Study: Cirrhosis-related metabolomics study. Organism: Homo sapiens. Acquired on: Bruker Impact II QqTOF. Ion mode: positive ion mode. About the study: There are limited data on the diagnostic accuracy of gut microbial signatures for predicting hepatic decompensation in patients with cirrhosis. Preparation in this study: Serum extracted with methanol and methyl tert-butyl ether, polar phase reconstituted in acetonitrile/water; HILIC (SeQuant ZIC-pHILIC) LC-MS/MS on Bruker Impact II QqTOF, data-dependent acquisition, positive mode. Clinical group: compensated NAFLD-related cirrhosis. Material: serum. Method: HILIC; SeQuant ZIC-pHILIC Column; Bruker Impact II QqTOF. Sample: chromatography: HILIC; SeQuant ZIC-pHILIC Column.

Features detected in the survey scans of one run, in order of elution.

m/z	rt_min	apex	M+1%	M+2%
695.060	17.36	9.5e2	-	-
943.029	17.36	9.2e2	-	-
998.028	17.36	7.7e2	-	-
119.012	17.36	7.0e2	-	-
707.010	17.36	6.8e2	-	-
919.534	17.36	6.6e2	-	-
913.006	17.36	6.5e2	-	-
590.012	17.41	2.4e3	25	-
205.011	17.41	1.4e3	-	-
993.525	17.41	1.1e3	129	-
980.373	17.41	8.6e2	-	-
163.039	17.41	8.2e2	-	-
514.924	17.41	6.9e2	-	-
971.025	17.41	5.3e2	-	-
201.016	17.41	4.3e2	-	-
837.024	17.46	2.2e3	-	-
920.699	17.46	1.3e3	-	-
1002.701	17.46	1.2e3	-	-
831.014	17.46	1.2e3	-	-
816.020	17.46	9.2e2	-	-
788.360	17.46	6.6e2	-	-
421.002	17.46	6.5e2	-	-
128.958	17.46	5.5e2	-	-
866.364	17.46	5.5e2	-	-
515.311	17.46	5.0e2	-	-
104.918	17.46	4.4e2	-	-
952.021	17.51	2.1e3	67	-
631.515	17.51	2.1e3	-	-
947.693	17.51	2.1e3	-	-
788.514	17.51	1.8e3	51	-
975.030	17.51	1.6e3	33	-
843.364	17.51	1.4e3	-	-
893.366	17.51	1.4e3	-	-
503.003	17.51	1.2e3	-	-
975.694	17.51	1.1e3	-	-
866.025	17.51	1.0e3	-	-
838.694	17.51	8.4e2	80	-
970.361	17.51	8.0e2	97	-
529.032	17.51	7.8e2	-	-
590.516	17.51	7.8e2	78	-
790.002	17.51	6.4e2	-	-
299.017	17.51	6.2e2	-	-
83.050	17.51	6.0e2	-	-
722.034	17.51	4.3e2	-	-
474.014	17.51	3.9e2	-	-
843.239	17.51	3.8e2	-	-
897.696	17.56	2.4e3	-	-
952.371	17.56	2.1e3	89	-
893.029	17.56	2.0e3	-	-
979.703	17.56	2.0e3	-	-
920.362	17.56	1.9e3	-	-
865.692	17.56	1.6e3	-	-
870.701	17.56	1.5e3	-	-
843.370	17.56	1.5e3	-	-
947.699	17.56	1.4e3	105	-
975.366	17.56	1.3e3	-	-
838.360	17.56	1.2e3	-	-
811.026	17.56	1.0e3	-	-
921.032	17.56	9.6e2	-	-
1003.033	17.56	7.7e2	-	-
755.522	17.56	7.2e2	-	-
1001.538	17.56	5.9e2	-	-
761.223	17.56	4.0e2	-	-
419.999	17.61	2.4e3	30	-
556.019	17.61	2.3e3	34	-
897.702	17.61	2.2e3	81	-
186.983	17.61	2.0e3	-	-
980.036	17.61	1.6e3	-	-
815.697	17.61	1.5e3	-	-
1002.362	17.61	1.4e3	-	-
871.032	17.61	1.2e3	-	-
269.129	17.61	9.5e2	-	-
515.182	17.61	9.4e2	-	-
556.517	17.61	8.8e2	-	-
843.699	17.61	8.0e2	-	-
893.705	17.61	6.8e2	-	-
611.035	17.61	6.5e2	-	-
228.990	17.61	6.3e2	-	-
447.028	17.61	6.1e2	-	-
870.367	17.66	2.0e3	-	-
925.367	17.66	1.9e3	-	-
755.021	17.66	1.9e3	-	-
925.706	17.66	8.6e2	-	-
893.694	17.66	8.4e2	-	-
888.359	17.66	7.8e2	86	-
433.166	17.66	6.5e2	-	-
750.009	17.66	3.8e2	-	-
952.520	17.71	1.2e3	-	-
82.038	17.71	1.1e3	-	-
970.692	17.71	7.1e2	-	-
811.357	17.71	6.8e2	-	-
916.027	17.71	5.5e2	-	-
490.968	17.71	4.6e2	-	-
104.984	17.76	1.9e3	-	-
256.993	17.76	7.3e2	-	-
861.019	17.76	7.2e2	-	-
585.002	17.81	1.1e3	-	-
146.024	17.81	6.3e2	-	-
698.998	17.81	5.4e2	-	-
708.001	17.81	5.2e2	-	-
